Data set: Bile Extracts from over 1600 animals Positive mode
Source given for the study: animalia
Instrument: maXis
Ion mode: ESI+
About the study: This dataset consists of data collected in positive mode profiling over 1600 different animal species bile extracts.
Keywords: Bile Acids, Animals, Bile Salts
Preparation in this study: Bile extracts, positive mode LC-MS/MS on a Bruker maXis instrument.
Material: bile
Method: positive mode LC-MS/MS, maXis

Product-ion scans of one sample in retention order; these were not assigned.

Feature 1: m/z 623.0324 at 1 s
125.9952 <5%>  245.9368 <5%>  269.9358 <5%>  287.9477 <7%>  289.9450 <10%>  290.9249 <6%>  291.9378 <5%>  309.9509 <5%>
311.9482 <5%>  329.9586 <5%>  331.9514 <13%>  333.9507 <5%>  351.9591 <10%>  353.9559 <8%>  391.9731 <5%>  393.9701 <24%>
395.9676 <5%>  413.9779 <20%>  415.9699 <13%>  455.9846 <21%>  457.9829 <8%>  475.9936 <29%>  477.9886 <46%>  478.9848 <7%>
540.0049 <100%>  541.0063 <13%>  558.0187 <37%>  623.0334 <98%>

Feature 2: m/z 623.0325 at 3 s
125.9955 <5%>  204.9739 <5%>  267.9439 <5%>  269.9368 <6%>  287.9481 <6%>  289.9397 <8%>  290.9258 <6%>  311.9479 <5%>
329.9641 <5%>  331.9524 <11%>  351.9575 <10%>  352.9489 <5%>  353.9553 <7%>  393.9698 <25%>  395.9696 <6%>  413.9760 <15%>
415.9713 <17%>  455.9867 <23%>  457.9862 <8%>  475.9947 <25%>  477.9893 <47%>  478.9831 <8%>  496.0085 <4%>  540.0049 <99%>
541.0019 <11%>  558.0125 <34%>  559.0248 <6%>  623.0332 <100%>

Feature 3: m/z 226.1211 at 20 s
98.9718 <11%>  98.9889 <25%>  104.1120 <10%>  112.0366 <5%>  125.0035 <57%>  126.0104 <8%>  131.9789 <5%>  138.0216 <4%>
140.0727 <4%>  143.0190 <4%>  146.0742 <4%>  152.0696 <5%>  154.0777 <4%>  166.0689 <6%>  166.0877 <5%>  184.0764 <100%>
185.0717 <6%>

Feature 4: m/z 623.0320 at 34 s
168.0070 <3%>  247.9352 <4%>  274.9302 <4%>  287.9507 <5%>  289.9447 <8%>  290.9306 <6%>  291.9375 <5%>  311.9561 <3%>
331.9567 <17%>  351.9594 <10%>  353.9550 <6%>  371.9658 <3%>  373.9634 <6%>  393.9693 <24%>  395.9645 <4%>  413.9753 <17%>
415.9677 <15%>  455.9880 <19%>  457.9828 <7%>  475.9923 <29%>  477.9884 <39%>  478.9645 <5%>  478.9903 <4%>  540.0058 <100%>
541.0038 <14%>  558.0164 <36%>  559.0179 <4%>  623.0313 <81%>

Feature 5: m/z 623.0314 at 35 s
245.9419 <4%>  269.9341 <4%>  287.9442 <5%>  289.9408 <9%>  290.9278 <4%>  291.9425 <8%>  292.9286 <4%>  329.9522 <4%>
331.9556 <19%>  333.9496 <4%>  351.9566 <14%>  353.9525 <4%>  393.9691 <29%>  395.9676 <7%>  413.9776 <17%>  415.9699 <12%>
455.9858 <22%>  457.9813 <9%>  475.9938 <27%>  477.0001 <4%>  477.9907 <42%>  478.9840 <6%>  495.9971 <4%>  540.0071 <100%>
541.0045 <11%>  558.0170 <32%>  558.9993 <4%>  623.0322 <91%>

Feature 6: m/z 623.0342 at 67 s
269.9375 <6%>  287.9482 <6%>  289.9422 <8%>  290.9303 <5%>  291.9349 <4%>  329.9550 <7%>  331.9534 <15%>  333.9472 <5%>
351.9572 <12%>  353.9518 <8%>  373.9635 <5%>  391.9728 <5%>  393.9700 <27%>  395.9712 <4%>  413.9771 <17%>  415.9704 <17%>
416.9463 <3%>  455.9878 <22%>  457.9853 <8%>  475.9911 <23%>  477.9900 <38%>  478.9846 <6%>  540.0050 <100%>  541.0096 <11%>
558.0195 <31%>  559.0160 <5%>  602.0135 <5%>  623.0325 <83%>

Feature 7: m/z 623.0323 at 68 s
125.9947 <6%>  204.9759 <4%>  287.9476 <7%>  289.9447 <11%>  291.9401 <5%>  309.9510 <5%>  329.9615 <4%>  331.9539 <12%>
333.9470 <5%>  351.9616 <12%>  353.9565 <5%>  373.9676 <6%>  391.9794 <4%>  393.9702 <22%>  395.9708 <6%>  411.9840 <4%>
413.9783 <16%>  415.9714 <16%>  455.9842 <20%>  457.9858 <6%>  475.9939 <26%>  477.9887 <36%>  478.9914 <5%>  540.0062 <100%>
541.0081 <11%>  558.0165 <37%>  559.0251 <4%>  623.0323 <90%>

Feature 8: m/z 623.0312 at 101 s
125.9952 <5%>  245.9405 <5%>  247.9328 <4%>  269.9352 <5%>  287.9504 <6%>  289.9427 <8%>  290.9275 <4%>  291.9393 <5%>
331.9522 <14%>  333.9500 <4%>  351.9592 <11%>  352.9453 <5%>  353.9496 <6%>  393.9713 <24%>  395.9661 <5%>  413.9759 <18%>
415.9709 <15%>  455.9893 <24%>  457.9829 <8%>  475.9940 <32%>  477.9915 <48%>  478.9800 <6%>  494.0029 <4%>  540.0060 <100%>
541.0076 <14%>  558.0178 <42%>  559.0155 <4%>  623.0319 <96%>

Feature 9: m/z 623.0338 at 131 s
125.9943 <5%>  269.9388 <5%>  287.9467 <4%>  289.9474 <10%>  290.9283 <6%>  309.9552 <5%>  329.9580 <6%>  331.9522 <14%>
333.9520 <5%>  349.9728 <4%>  351.9620 <10%>  352.9482 <4%>  353.9582 <8%>  373.9656 <6%>  393.9716 <29%>  395.9606 <6%>
413.9768 <18%>  415.9737 <20%>  455.9874 <21%>  457.9824 <5%>  475.9943 <27%>  477.9887 <43%>  478.9866 <6%>  540.0052 <100%>
541.0113 <10%>  558.0132 <30%>  559.0096 <6%>  623.0310 <94%>

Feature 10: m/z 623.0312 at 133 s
125.9966 <5%>  269.9358 <6%>  274.9326 <5%>  287.9474 <5%>  289.9432 <8%>  290.9286 <6%>  291.9404 <5%>  311.9453 <5%>
329.9540 <6%>  331.9562 <19%>  349.9642 <4%>  351.9619 <9%>  352.9483 <6%>  373.9619 <6%>  393.9680 <23%>  395.9674 <4%>
413.9773 <15%>  415.9746 <14%>  455.9877 <21%>  457.9789 <6%>  475.9949 <25%>  477.9901 <43%>  478.9752 <6%>  495.9960 <4%>
540.0047 <99%>  541.0046 <12%>  558.0172 <31%>  623.0330 <100%>

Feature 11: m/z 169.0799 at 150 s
115.0190 <3%>  115.0553 <13%>  142.0419 <3%>  142.0694 <4%>  160.0803 <2%>  169.0785 <100%>

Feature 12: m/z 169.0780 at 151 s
106.9243 <2%>  115.0587 <26%>  142.0705 <7%>  169.0797 <100%>

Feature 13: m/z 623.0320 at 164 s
204.9780 <5%>  269.9372 <5%>  274.9302 <4%>  287.9515 <6%>  289.9413 <9%>  290.9253 <4%>  311.9475 <4%>  329.9558 <5%>
331.9538 <15%>  349.9657 <4%>  351.9536 <9%>  353.9549 <5%>  373.9567 <4%>  393.9698 <24%>  395.9665 <4%>  413.9768 <15%>
415.9738 <17%>  455.9843 <23%>  457.9823 <7%>  475.9211 <4%>  475.9943 <24%>  477.9888 <43%>  478.9757 <4%>  540.0061 <100%>
541.0117 <14%>  558.0176 <29%>  559.0233 <4%>  623.0316 <85%>

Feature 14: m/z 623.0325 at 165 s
125.9957 <6%>  204.9773 <5%>  248.9813 <4%>  269.9386 <5%>  274.9363 <4%>  287.9437 <5%>  289.9413 <5%>  290.9292 <5%>
329.9599 <6%>  331.9532 <17%>  351.9603 <12%>  352.9436 <5%>  353.9563 <7%>  373.9661 <6%>  391.9811 <5%>  393.9702 <29%>
413.9762 <17%>  415.9743 <17%>  455.9869 <18%>  457.9864 <7%>  475.9962 <26%>  477.9872 <43%>  478.9899 <6%>  540.0074 <100%>
541.0090 <15%>  558.0151 <34%>  559.0258 <6%>  623.0323 <93%>

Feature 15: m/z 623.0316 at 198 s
204.9767 <7%>  274.9301 <4%>  287.9460 <5%>  289.9387 <5%>  290.9299 <6%>  291.9356 <5%>  309.9528 <5%>  329.9608 <4%>
331.9530 <18%>  333.9491 <5%>  349.9596 <4%>  351.9630 <10%>  353.9502 <6%>  393.9715 <28%>  395.9638 <7%>  413.9729 <17%>
415.9707 <13%>  416.9684 <5%>  455.9868 <26%>  457.9804 <8%>  475.9943 <25%>  477.9907 <46%>  478.9900 <6%>  540.0057 <100%>
541.0119 <10%>  558.0172 <36%>  559.0234 <6%>  623.0311 <90%>

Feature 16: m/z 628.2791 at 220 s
179.0555 <4%>  199.0739 <4%>  256.0040 <4%>  285.0084 <5%>  355.0763 <6%>  363.0958 <4%>  373.0805 <4%>  490.0598 <4%>
492.8083 <4%>  513.1530 <4%>  592.2711 <4%>  610.2355 <5%>  610.2930 <6%>  611.2128 <4%>  611.2857 <4%>  626.2719 <5%>
628.2794 <100%>

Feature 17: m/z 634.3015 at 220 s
169.0816 <6%>  169.9860 <7%>  226.0126 <11%>  305.1460 <6%>  309.1963 <5%>  434.0421 <4%>  481.2087 <4%>  628.2676 <5%>
631.2326 <6%>  632.2935 <6%>  634.3008 <100%>

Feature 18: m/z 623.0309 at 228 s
125.9956 <5%>  245.9395 <7%>  269.9355 <5%>  274.9286 <4%>  287.9470 <6%>  289.9396 <9%>  291.9370 <6%>  311.9471 <6%>
329.9595 <4%>  331.9554 <16%>  333.9441 <5%>  351.9592 <11%>  352.9496 <4%>  353.9526 <6%>  373.9655 <4%>  393.9720 <31%>
395.9682 <8%>  413.9763 <14%>  415.9712 <16%>  416.9648 <5%>  455.9872 <24%>  457.9825 <10%>  475.9965 <29%>  477.9912 <43%>
540.0066 <98%>  541.0114 <14%>  558.0140 <40%>  623.0319 <100%>

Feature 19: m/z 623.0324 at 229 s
269.9345 <5%>  287.9493 <7%>  289.9439 <9%>  290.9313 <7%>  291.9436 <6%>  292.9240 <5%>  329.9628 <5%>  331.9528 <15%>
333.9558 <5%>  351.9600 <11%>  353.9554 <8%>  373.9616 <4%>  391.9776 <4%>  393.9661 <23%>  395.9626 <8%>  413.9774 <19%>
415.9399 <6%>  415.9757 <15%>  455.9868 <20%>  457.9863 <8%>  475.9942 <27%>  477.9877 <47%>  478.9792 <5%>  494.0064 <5%>
540.0052 <100%>  541.0104 <16%>  558.0131 <39%>  623.0301 <92%>

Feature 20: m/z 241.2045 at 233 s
95.0887 <16%>  105.0738 <6%>  111.1205 <4%>  118.0765 <3%>  121.1016 <8%>  123.0798 <7%>  123.1214 <100%>  124.0848 <4%>
124.1222 <13%>  126.0265 <9%>  131.0845 <4%>  139.1201 <8%>  140.1461 <35%>  141.1475 <5%>  148.1157 <4%>  157.0808 <4%>
157.1300 <4%>  161.1334 <4%>  171.1152 <7%>  184.1323 <4%>  185.1206 <8%>  199.1481 <4%>  201.1625 <4%>  203.1273 <24%>
204.1326 <5%>  218.0982 <4%>  220.1482 <4%>  225.1633 <7%>

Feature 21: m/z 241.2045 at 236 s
95.0886 <7%>  96.0914 <2%>  97.1076 <2%>  101.0665 <2%>  108.0966 <2%>  111.1252 <3%>  116.0516 <2%>  121.1069 <11%>
122.1105 <3%>  123.1205 <100%>  124.0975 <2%>  124.1237 <14%>  126.0277 <4%>  139.0842 <3%>  139.1145 <7%>  140.1461 <16%>
141.1098 <2%>  141.1511 <3%>  158.1567 <4%>  172.1123 <2%>  184.0859 <2%>  184.1213 <3%>  203.1014 <3%>  203.1271 <14%>
241.2023 <4%>

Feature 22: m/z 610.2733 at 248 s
122.1083 <2%>  199.9815 <1%>  205.0393 <1%>  207.1126 <1%>  238.0163 <1%>  255.2152 <1%>  256.0153 <9%>  258.0193 <2%>
274.0249 <2%>  278.9627 <1%>  336.1122 <1%>  522.2767 <1%>  540.2372 <1%>  541.2836 <1%>  554.2394 <4%>  556.2535 <2%>
558.2540 <1%>  572.2655 <3%>  573.2665 <1%>  574.2612 <2%>  576.2834 <2%>  589.2422 <1%>  592.2132 <2%>  592.2682 <3%>
594.2864 <4%>  596.2283 <1%>  610.2754 <100%>

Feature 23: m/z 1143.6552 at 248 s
126.0245 <3%>  251.1837 <4%>  377.2876 <3%>  411.2847 <4%>  440.2357 <2%>  500.2931 <5%>  502.3023 <14%>  503.2817 <2%>
518.2103 <2%>  518.2881 <13%>  519.2892 <3%>  520.3069 <42%>  521.3131 <8%>  536.3043 <31%>  537.2059 <2%>  537.3052 <13%>
538.3103 <15%>  539.3184 <3%>  554.3106 <68%>  555.3153 <19%>  556.3247 <13%>  557.3171 <3%>  572.3251 <100%>  573.3280 <35%>
574.3259 <10%>  594.3064 <6%>  596.3224 <3%>  616.2914 <3%>

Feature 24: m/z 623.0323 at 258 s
269.9374 <5%>  287.9499 <5%>  289.9414 <7%>  290.9273 <5%>  291.9392 <4%>  309.9512 <5%>  311.9454 <4%>  329.9614 <4%>
331.9542 <12%>  351.9603 <10%>  352.9457 <4%>  353.9552 <5%>  373.9635 <5%>  393.9707 <24%>  395.9654 <5%>  411.9780 <4%>
413.9740 <16%>  415.9737 <15%>  455.9876 <23%>  457.9864 <8%>  475.9930 <26%>  477.9879 <40%>  478.9879 <6%>  540.0054 <100%>
541.0093 <12%>  558.0159 <32%>  559.0221 <5%>  623.0320 <100%>

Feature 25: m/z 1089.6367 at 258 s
236.0561 <3%>  253.1884 <2%>  264.0855 <4%>  321.2418 <2%>  377.2786 <2%>  462.2702 <6%>  480.2804 <2%>  498.2907 <2%>
502.2014 <3%>  502.2968 <39%>  503.3006 <11%>  504.2994 <3%>  520.1724 <3%>  520.3077 <100%>  521.3090 <31%>  522.3077 <10%>
538.3203 <35%>  539.3239 <11%>  540.2987 <3%>  554.3167 <3%>  556.3286 <41%>  557.3350 <12%>  558.3336 <6%>  572.3276 <2%>
574.3417 <20%>  575.3452 <6%>  576.3411 <2%>  596.3217 <2%>

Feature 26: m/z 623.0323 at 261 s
245.9397 <3%>  269.9376 <4%>  287.9502 <4%>  289.9430 <8%>  290.9277 <4%>  291.9424 <3%>  311.9460 <3%>  331.9536 <10%>
351.9608 <10%>  352.9447 <4%>  353.9562 <5%>  373.9614 <5%>  393.9720 <22%>  395.9626 <4%>  413.9760 <14%>  415.9718 <12%>
455.9871 <20%>  457.9849 <7%>  475.9941 <24%>  477.9898 <39%>  478.9805 <4%>  539.8783 <4%>  540.0060 <100%>  541.0115 <10%>
558.0172 <31%>  559.0203 <5%>  623.0322 <93%>

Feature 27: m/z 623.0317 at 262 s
125.9953 <5%>  247.9283 <4%>  269.9384 <5%>  287.9477 <4%>  289.9448 <9%>  290.9294 <4%>  291.9421 <4%>  329.9600 <5%>
331.9535 <12%>  333.9509 <4%>  351.9625 <9%>  353.9513 <5%>  373.9654 <6%>  393.9716 <27%>  395.9685 <4%>  413.9781 <15%>
415.9728 <14%>  416.9607 <4%>  455.9864 <21%>  457.9849 <6%>  475.9927 <23%>  477.9886 <42%>  478.9862 <6%>  540.0057 <100%>
541.0091 <13%>  558.0172 <36%>  559.0226 <4%>  623.0311 <98%>

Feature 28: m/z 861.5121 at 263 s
126.0266 <3%>  236.0609 <3%>  253.1968 <7%>  264.0905 <3%>  321.2583 <3%>  377.2782 <3%>  378.2908 <1%>  395.2914 <1%>
502.1918 <2%>  502.2986 <43%>  503.3016 <15%>  504.3026 <5%>  505.3078 <1%>  520.3079 <100%>  521.3116 <32%>  522.3120 <10%>
523.3148 <3%>  538.3190 <51%>  539.3218 <18%>  540.3256 <4%>  541.3193 <1%>  556.3297 <47%>  557.3315 <17%>  558.3325 <6%>
574.3389 <25%>  575.3417 <8%>  576.2959 <1%>  576.3420 <3%>

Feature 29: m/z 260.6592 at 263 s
105.0744 <16%>  107.0907 <11%>  108.0195 <9%>  117.0740 <10%>  126.0252 <100%>  127.0275 <11%>  131.0904 <9%>  145.1031 <19%>
147.1205 <19%>  157.1036 <17%>  159.0972 <12%>  159.1187 <16%>  171.1154 <13%>  173.1353 <14%>  183.1223 <8%>  185.1342 <24%>
199.1438 <13%>  200.1504 <9%>  211.1556 <9%>  212.1470 <10%>  213.1512 <11%>  213.1711 <14%>  227.1828 <33%>  241.1951 <8%>
253.1985 <13%>  254.1810 <10%>  254.2089 <8%>  255.2092 <10%>

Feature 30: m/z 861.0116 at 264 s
126.0262 <7%>  236.0611 <6%>  253.1948 <7%>  264.0918 <6%>  297.2171 <3%>  321.2594 <4%>  377.2854 <3%>  502.2973 <36%>
503.2987 <16%>  504.2960 <5%>  520.1871 <6%>  520.3101 <100%>  521.3116 <37%>  522.2979 <9%>  523.3177 <3%>  538.2175 <4%>
538.3200 <40%>  539.3242 <15%>  540.3099 <3%>  556.2275 <3%>  556.3288 <49%>  557.2424 <3%>  557.3298 <21%>  558.3361 <3%>
574.3381 <22%>  575.3385 <6%>  576.3600 <3%>  596.3275 <4%>

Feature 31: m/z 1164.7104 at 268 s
502.2993 <12%>  503.3022 <4%>  520.3096 <42%>  521.3060 <17%>  522.2756 <3%>  522.3159 <4%>  538.3203 <35%>  539.3229 <11%>
540.3269 <3%>  542.2928 <2%>  556.3297 <47%>  557.2646 <2%>  557.3357 <16%>  558.3326 <6%>  559.3373 <2%>  560.3008 <4%>
574.3405 <100%>  575.3451 <36%>  576.3406 <11%>  577.3397 <2%>  578.3121 <17%>  579.3150 <3%>  594.3112 <2%>  596.3240 <52%>
597.3310 <9%>  598.3217 <2%>  618.2751 <2%>  618.3065 <2%>

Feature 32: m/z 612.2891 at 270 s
126.0206 <3%>  148.0054 <2%>  175.1550 <2%>  199.9958 <2%>  215.1719 <2%>  218.0066 <2%>  227.1900 <2%>  241.1910 <2%>
253.9983 <5%>  256.0164 <2%>  269.1956 <3%>  271.9792 <2%>  272.0136 <5%>  277.0128 <2%>  355.0793 <3%>  385.3105 <4%>
403.3244 <2%>  538.3302 <2%>  576.2662 <4%>  592.2614 <3%>  593.2846 <2%>  594.2721 <17%>  595.1763 <2%>  595.2831 <8%>
596.2120 <2%>  596.2729 <2%>  610.2751 <16%>  612.2855 <100%>

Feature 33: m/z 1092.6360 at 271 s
280.0848 <2%>  462.2633 <2%>  500.2749 <3%>  501.2856 <1%>  502.2205 <1%>  502.2928 <6%>  503.3045 <3%>  518.2964 <6%>
519.2882 <2%>  520.3053 <12%>  521.3149 <5%>  522.3157 <2%>  536.3015 <6%>  537.2982 <2%>  538.3174 <100%>  539.1059 <1%>
539.3203 <27%>  540.3212 <9%>  541.3250 <2%>  554.3080 <2%>  556.3298 <20%>  557.3329 <5%>  558.3157 <2%>  572.3369 <3%>
574.3322 <8%>  575.3439 <3%>  596.2936 <2%>  596.3163 <2%>

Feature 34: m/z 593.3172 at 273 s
126.0246 <5%>  148.0055 <12%>  189.1669 <3%>  201.1639 <7%>  215.1807 <5%>  220.0248 <3%>  252.0561 <5%>  280.0867 <4%>
282.1011 <3%>  407.2907 <3%>  502.2933 <9%>  503.3000 <5%>  520.3040 <16%>  521.3122 <7%>  524.2835 <4%>  538.3193 <59%>
539.3205 <20%>  540.3210 <7%>  541.3135 <3%>  542.2929 <11%>  543.2872 <3%>  560.1481 <4%>  560.3001 <100%>  561.3000 <15%>
576.2709 <20%>  577.2644 <4%>  578.3109 <29%>  579.3137 <4%>

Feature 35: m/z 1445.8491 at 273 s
538.3182 <65%>  539.3217 <38%>  540.3098 <8%>  541.3151 <4%>  556.1979 <4%>  556.3276 <97%>  557.3398 <29%>  558.3370 <12%>
572.3185 <4%>  574.3411 <100%>  575.2700 <6%>  575.3469 <30%>  576.3408 <11%>  578.3182 <10%>  591.3668 <4%>  592.3727 <4%>
596.3183 <69%>  597.3263 <23%>  598.3262 <10%>  599.3102 <4%>  1147.6575 <14%>  1148.5933 <4%>  1148.6862 <7%>  1149.6993 <5%>
1167.6494 <3%>  1169.6766 <24%>  1170.6569 <11%>  1171.6667 <9%>

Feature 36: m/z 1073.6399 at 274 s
201.1674 <1%>  280.0875 <2%>  464.2838 <11%>  465.2861 <3%>  482.2901 <2%>  502.2973 <6%>  503.3036 <2%>  518.2904 <2%>
520.3097 <13%>  521.3127 <4%>  522.3152 <1%>  536.2995 <2%>  538.3181 <100%>  539.3210 <33%>  540.3198 <10%>  541.3243 <2%>
556.3290 <21%>  557.3342 <7%>  558.3316 <2%>  574.3417 <7%>  575.3401 <2%>  576.3024 <1%>

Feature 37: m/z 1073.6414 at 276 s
201.1649 <4%>  280.0883 <3%>  464.2769 <18%>  465.2857 <6%>  466.2910 <2%>  482.2871 <4%>  500.2729 <2%>  502.2982 <12%>
503.2994 <4%>  504.3012 <2%>  518.2828 <4%>  519.3019 <2%>  520.3088 <37%>  521.3141 <11%>  522.3063 <5%>  536.3115 <4%>
537.2968 <3%>  538.3207 <100%>  539.3221 <34%>  540.3196 <9%>  552.2992 <4%>  554.3016 <3%>  556.3312 <29%>  557.3344 <8%>
558.3311 <2%>  574.3407 <13%>  575.3477 <4%>  576.3066 <2%>

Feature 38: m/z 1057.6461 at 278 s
126.0254 <2%>  236.0599 <2%>  264.0896 <2%>  323.2744 <1%>  379.2955 <1%>  397.3113 <1%>  464.2825 <5%>  465.2895 <1%>
482.2939 <1%>  504.3130 <20%>  505.3174 <6%>  506.3190 <2%>  520.3089 <2%>  522.3239 <100%>  523.3271 <32%>  524.3260 <9%>
525.3235 <2%>  538.3189 <2%>  540.3347 <33%>  541.3387 <10%>  542.3372 <3%>  558.3420 <6%>  559.3492 <2%>

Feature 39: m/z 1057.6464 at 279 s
126.0227 <2%>  236.0603 <2%>  264.0814 <1%>  379.2974 <1%>  397.3125 <1%>  464.2849 <4%>  504.3121 <20%>  505.3177 <7%>
506.3104 <2%>  522.3240 <100%>  523.3273 <29%>  524.3238 <8%>  525.3311 <2%>  540.3357 <28%>  541.3398 <10%>  542.3337 <4%>
558.3464 <7%>  559.3473 <1%>

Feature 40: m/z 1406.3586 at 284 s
522.2493 <4%>  522.3218 <57%>  523.3246 <17%>  524.3235 <7%>  538.3294 <5%>  540.3334 <100%>  541.3396 <37%>  542.3018 <5%>
542.3426 <9%>  556.3274 <9%>  557.3303 <4%>  558.3444 <80%>  559.2601 <4%>  559.3465 <25%>  560.3455 <9%>  574.3426 <4%>
578.3110 <6%>  580.2269 <5%>  580.3273 <72%>  581.3278 <20%>  582.3293 <8%>  1115.5747 <6%>  1115.6875 <24%>  1116.6875 <20%>
1117.6862 <8%>  1137.6807 <18%>  1138.6718 <14%>  1139.6798 <6%>

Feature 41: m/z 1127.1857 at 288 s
126.0233 <3%>  397.3192 <2%>  502.3065 <7%>  504.3149 <23%>  505.3239 <5%>  520.2489 <3%>  520.3051 <11%>  521.3011 <3%>
522.3240 <100%>  523.3245 <24%>  524.3151 <6%>  525.3077 <2%>  538.3264 <17%>  539.3177 <4%>  540.3347 <46%>  541.3346 <12%>
544.2876 <5%>  556.3197 <7%>  558.3448 <13%>  559.3397 <5%>  560.3430 <3%>  562.3149 <13%>  563.3195 <4%>  574.3400 <3%>
578.3115 <3%>  580.3260 <41%>  581.3293 <17%>  582.3252 <7%>

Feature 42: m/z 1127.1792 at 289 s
502.3014 <4%>  504.3093 <12%>  520.3073 <9%>  522.3201 <90%>  523.2457 <3%>  523.3289 <22%>  524.3266 <8%>  525.3289 <3%>
538.3150 <13%>  540.2153 <5%>  540.3350 <100%>  541.3401 <21%>  542.3333 <12%>  554.3198 <4%>  556.3311 <18%>  558.3455 <51%>
559.3372 <10%>  560.3486 <5%>  562.3293 <5%>  563.3127 <4%>  574.3369 <15%>  575.3571 <6%>  580.3275 <73%>  581.2123 <3%>
581.2563 <3%>  581.3336 <26%>  582.3138 <9%>  1115.6672 <7%>

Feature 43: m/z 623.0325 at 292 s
125.9953 <4%>  269.9422 <4%>  287.9465 <4%>  289.9427 <7%>  290.9270 <4%>  291.9385 <4%>  331.9528 <10%>  333.9478 <4%>
351.9623 <8%>  352.9422 <4%>  353.9562 <5%>  373.9659 <4%>  393.9706 <23%>  395.9667 <5%>  411.9797 <4%>  413.9790 <14%>
415.9729 <13%>  455.9865 <20%>  457.9842 <7%>  475.9941 <22%>  477.9883 <35%>  478.9812 <5%>  540.0048 <100%>  541.0087 <13%>
558.0163 <34%>  559.0256 <4%>  623.0313 <98%>

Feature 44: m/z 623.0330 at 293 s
269.9372 <5%>  287.9479 <4%>  289.9435 <9%>  290.9273 <5%>  291.9428 <4%>  309.9507 <3%>  329.9606 <3%>  331.9546 <11%>
333.9491 <4%>  349.9651 <3%>  351.9607 <9%>  353.9564 <4%>  373.9657 <3%>  391.9737 <4%>  393.9701 <24%>  395.9617 <4%>
413.9763 <15%>  415.9745 <11%>  455.9888 <18%>  457.9821 <7%>  475.9942 <24%>  477.9890 <37%>  478.9859 <5%>  540.0061 <100%>
541.0082 <12%>  558.0174 <33%>  559.0228 <4%>  623.0323 <87%>

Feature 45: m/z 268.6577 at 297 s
105.0756 <11%>  108.0170 <22%>  109.0698 <10%>  119.0830 <9%>  126.0249 <100%>  128.0195 <10%>  131.0865 <11%>  133.1052 <30%>
137.1346 <10%>  145.1044 <20%>  147.1212 <9%>  149.0980 <14%>  149.1283 <11%>  149.1448 <10%>  157.1073 <10%>  159.1224 <11%>
161.1017 <23%>  161.1346 <18%>  163.1152 <10%>  163.1507 <10%>  173.1274 <13%>  175.1163 <19%>  189.1224 <10%>  197.1329 <12%>
201.1152 <10%>  201.1662 <22%>  213.1667 <9%>  231.2139 <11%>

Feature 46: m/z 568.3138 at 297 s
126.0229 <11%>  145.1045 <9%>  148.0066 <24%>  161.1331 <9%>  201.1716 <15%>  236.0678 <8%>  255.2140 <10%>  283.2485 <10%>
335.2688 <9%>  357.2764 <11%>  379.2989 <12%>  397.3111 <8%>  504.3109 <33%>  505.3116 <10%>  516.3046 <13%>  518.2941 <11%>
522.3248 <50%>  523.3170 <13%>  524.3281 <8%>  526.2967 <23%>  536.3000 <8%>  544.3056 <100%>  545.2579 <8%>  545.3151 <36%>
546.3045 <9%>  560.2630 <22%>  562.3142 <29%>  563.3271 <12%>

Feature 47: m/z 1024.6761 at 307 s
126.0239 <5%>  201.1627 <6%>  215.1725 <5%>  236.0601 <6%>  283.2445 <5%>  387.3300 <3%>  427.3192 <7%>  431.3116 <5%>
489.2542 <3%>  489.3087 <4%>  502.2425 <3%>  502.2910 <13%>  503.2930 <4%>  504.3105 <26%>  505.3180 <8%>  520.3110 <13%>
521.3138 <8%>  522.3209 <100%>  523.3260 <25%>  524.3278 <7%>  525.3082 <3%>  538.3231 <3%>  539.3255 <3%>  540.2589 <3%>
540.3355 <28%>  541.3479 <4%>  558.3371 <3%>  559.3394 <3%>

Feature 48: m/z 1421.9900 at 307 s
431.3119 <7%>  432.3394 <9%>  450.3435 <6%>  450.3723 <6%>  467.3276 <5%>  468.2967 <5%>  484.3585 <18%>  485.3602 <10%>
489.1982 <6%>  489.2463 <12%>  489.3178 <100%>  490.3270 <22%>  507.3099 <6%>  540.3582 <4%>  578.2950 <4%>  580.3390 <5%>
594.2772 <4%>  603.3156 <5%>  935.6493 <4%>  955.5627 <4%>  955.6568 <14%>  956.6191 <6%>  957.6400 <6%>

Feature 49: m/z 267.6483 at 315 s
97.0668 <5%>  105.0749 <16%>  108.0150 <14%>  108.0971 <6%>  126.0254 <100%>  128.0158 <5%>  133.1046 <49%>  134.1090 <9%>
135.0836 <6%>  135.1153 <8%>  143.0867 <7%>  145.1045 <12%>  147.0809 <5%>  147.1079 <6%>  147.1230 <5%>  159.1194 <10%>
161.0944 <14%>  161.1362 <24%>  163.1126 <5%>  171.1155 <7%>  173.0990 <17%>  175.0951 <5%>  175.1163 <13%>  187.1524 <5%>
227.1791 <6%>  229.1559 <7%>  251.1901 <8%>  265.1656 <5%>

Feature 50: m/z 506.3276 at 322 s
119.0882 <17%>  121.1061 <32%>  126.0247 <40%>  133.1044 <17%>  135.1193 <17%>  145.1047 <27%>  147.1189 <32%>  149.1365 <29%>
159.1218 <28%>  161.1351 <22%>  163.1489 <23%>  173.1353 <19%>  175.1513 <39%>  187.1525 <22%>  189.1606 <25%>  199.1535 <15%>
201.1661 <80%>  203.1805 <35%>  215.1814 <100%>  216.1840 <18%>  219.1749 <19%>  243.2151 <24%>  248.0946 <18%>  250.1134 <18%>
255.2163 <21%>  257.2302 <17%>  283.2394 <19%>  381.3100 <47%>

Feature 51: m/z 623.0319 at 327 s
125.9952 <5%>  269.9386 <4%>  287.9490 <6%>  289.9447 <7%>  290.0061 <4%>  290.9294 <5%>  309.9556 <6%>  329.9586 <8%>
331.9506 <14%>  333.9513 <6%>  351.9600 <8%>  352.9480 <4%>  353.9513 <5%>  373.9581 <5%>  391.9689 <5%>  393.9676 <25%>
395.9601 <5%>  413.9790 <13%>  415.9737 <13%>  455.9890 <25%>  457.9849 <9%>  475.9935 <31%>  477.9881 <42%>  478.9875 <8%>
540.0077 <100%>  541.0086 <11%>  558.0132 <39%>  623.0294 <83%>
